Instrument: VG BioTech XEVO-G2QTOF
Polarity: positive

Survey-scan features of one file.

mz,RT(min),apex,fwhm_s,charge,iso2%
146.064,1.07,1.2e3,156,-,-
161.052,2.11,1.3e2,280,-,-
89.506,2.63,3.8e2,124,-,-
130.009,2.63,3.4e2,249,-,-
394.224,3.15,4.4e2,218,-,-
651.214,3.15,3.4e2,249,-,-
588.268,3.15,1.8e2,156,-,-
280.104,3.67,3.4e2,280,-,-
618.185,3.67,1.2e2,249,-,-
182.995,3.67,1.1e2,218,-,-
670.341,3.67,9.2e1,156,-,-
261.576,4.18,5.6e2,249,-,-
611.187,4.18,3.5e2,124,-,-
171.992,4.18,2.8e2,467,-,-
143.995,4.18,1.8e2,436,-,-
512.288,4.18,1.7e2,249,-,-
114.054,4.18,6.9e1,187,-,-
98.512,4.70,2.1e2,373,-,-
482.132,4.70,2.0e2,187,-,-
481.149,5.22,5.6e2,311,-,-
572.278,5.22,2.8e2,249,-,-
114.090,5.22,2.6e2,467,-,-
146.068,5.22,2.5e2,280,-,-
283.097,5.22,1.7e2,218,-,-
109.025,5.22,1.7e2,187,-,-
167.998,5.22,1.5e2,156,-,-
395.216,5.22,1.2e2,280,-,-
115.969,5.22,8.6e1,249,-,-
1165.476,5.74,8.7e2,218,-,-
89.508,5.74,6.4e2,218,-,-
199.999,5.74,2.9e2,249,-,-
110.519,5.74,2.6e2,218,-,-
556.414,5.74,2.5e2,498,-,-
190.967,5.74,1.4e2,249,-,-
147.068,5.74,1.3e2,218,-,-
931.480,5.74,1.1e2,187,-,-
154.966,5.74,1.1e2,218,-,-
110.020,6.26,1.4e3,218,-,-
380.165,6.26,3.8e2,373,-,-
159.973,6.26,2.0e2,311,-,-
